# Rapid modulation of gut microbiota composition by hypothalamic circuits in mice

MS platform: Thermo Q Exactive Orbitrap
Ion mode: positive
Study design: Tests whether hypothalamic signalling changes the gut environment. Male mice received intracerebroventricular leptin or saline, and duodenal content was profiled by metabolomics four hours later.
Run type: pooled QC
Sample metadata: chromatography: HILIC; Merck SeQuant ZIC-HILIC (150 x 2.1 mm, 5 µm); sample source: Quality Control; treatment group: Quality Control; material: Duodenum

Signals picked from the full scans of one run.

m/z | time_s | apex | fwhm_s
206.1023 | 1638 | 2.5e4 | 19
160.0757 | 1638 | 2.5e4 | 61
94.0526 | 1641 | 5.5e5 | 42
88.0757 | 1641 | 5.0e5 | 68
84.0442 | 1641 | 6.0e4 | 26
116.0706 | 1645 | 1.3e6 | 16
130.1590 | 1645 | 6.9e5 | 29
108.0682 | 1645 | 6.2e5 | 64
76.0394 | 1645 | 5.6e5 | 52
79.9898 | 1645 | 4.5e5 | 19
67.0418 | 1645 | 4.5e5 | 202
74.0601 | 1645 | 3.7e5 | 23
213.9828 | 1645 | 2.5e5 | 241
66.0340 | 1645 | 2.4e5 | 42
165.9254 | 1645 | 1.7e5 | 238
82.0527 | 1645 | 8.1e4 | 32
181.8993 | 1645 | 6.1e4 | 234
167.9224 | 1645 | 5.6e4 | 254
247.8468 | 1645 | 5.4e4 | 87
211.9519 | 1645 | 4.3e4 | 164
179.1179 | 1645 | 3.8e4 | 22
223.8839 | 1645 | 3.4e4 | 180
142.0975 | 1645 | 3.3e4 | 180
150.0913 | 1645 | 2.6e4 | 93
169.0801 | 1645 | 2.5e4 | 74
308.0906 | 1645 | 2.5e4 | 135
84.0807 | 1648 | 1.1e6 | 32
350.3049 | 1648 | 2.7e4 | 77
250.1777 | 1648 | 2.4e4 | 22
67.0418 | 1654 | 4.0e5 | 13
83.0397 | 1654 | 2.4e5 | 32
95.0355 | 1654 | 2.6e4 | 170
205.8624 | 1654 | 2.5e4 | 67
107.9668 | 1658 | 1.4e6 | 26
74.0965 | 1658 | 9.3e5 | 19
83.0804 | 1658 | 2.2e5 | 42
249.8438 | 1658 | 5.2e4 | 167
307.8024 | 1658 | 4.0e4 | 64
130.0863 | 1664 | 1.4e6 | 13
84.0807 | 1664 | 1.4e6 | 13
66.0340 | 1664 | 2.2e5 | 32
82.0526 | 1664 | 8.6e4 | 19
354.3266 | 1664 | 3.2e4 | 286
199.1077 | 1664 | 3.2e4 | 71
186.1236 | 1664 | 2.9e4 | 26
506.4926 | 1664 | 2.6e4 | 35
221.0256 | 1664 | 2.5e4 | 52
152.1182 | 1664 | 2.4e4 | 122
116.0706 | 1667 | 1.3e6 | 26
230.9148 | 1667 | 1.7e5 | 183
96.0574 | 1667 | 7.1e4 | 170
84.0442 | 1667 | 6.4e4 | 23
480.3678 | 1667 | 3.3e4 | 122
305.8055 | 1667 | 2.9e4 | 122
141.0481 | 1667 | 2.9e4 | 224
230.1862 | 1667 | 2.9e4 | 90
83.0803 | 1670 | 2.6e5 | 16
81.0643 | 1670 | 6.2e4 | 64
355.2835 | 1670 | 2.7e4 | 45
74.0965 | 1674 | 9.9e5 | 13
67.0418 | 1674 | 3.8e5 | 10
82.0527 | 1674 | 8.3e4 | 54
189.8882 | 1674 | 5.5e4 | 80
228.1341 | 1674 | 3.6e4 | 247
134.0448 | 1674 | 3.1e4 | 170
124.0869 | 1677 | 4.0e4 | 84
191.8853 | 1677 | 3.2e4 | 138
91.0290 | 1677 | 2.6e4 | 22
107.9668 | 1680 | 1.2e6 | 13
224.1392 | 1680 | 2.5e4 | 13
116.0706 | 1683 | 1.3e6 | 19
137.0458 | 1683 | 9.6e5 | 42
104.0706 | 1683 | 8.0e5 | 345
60.0447 | 1683 | 5.3e5 | 39
172.9563 | 1683 | 2.2e5 | 212
84.0442 | 1683 | 9.7e4 | 22
215.9793 | 1683 | 7.8e4 | 189
174.9533 | 1683 | 6.3e4 | 257
168.1131 | 1683 | 2.7e4 | 32
368.3155 | 1683 | 2.7e4 | 48
194.0923 | 1683 | 2.4e4 | 51
60.0811 | 1687 | 3.4e5 | 80
81.0254 | 1687 | 5.5e4 | 29
190.1074 | 1687 | 2.8e4 | 29
292.2266 | 1687 | 2.7e4 | 42
79.0292 | 1690 | 4.7e5 | 32
205.0971 | 1693 | 4.3e4 | 215
60.0447 | 1696 | 5.2e5 | 13
73.0284 | 1696 | 2.4e4 | 51
95.0239 | 1696 | 2.4e4 | 42
107.9668 | 1699 | 1.2e6 | 38
83.0809 | 1699 | 3.0e5 | 26
81.0494 | 1699 | 3.9e4 | 32
396.3102 | 1699 | 3.0e4 | 32
74.0965 | 1703 | 8.9e5 | 35
123.0552 | 1703 | 8.1e5 | 318
66.0340 | 1703 | 2.2e5 | 32
84.0442 | 1703 | 1.0e5 | 13
227.9562 | 1703 | 7.5e4 | 138
130.1087 | 1703 | 6.0e4 | 64
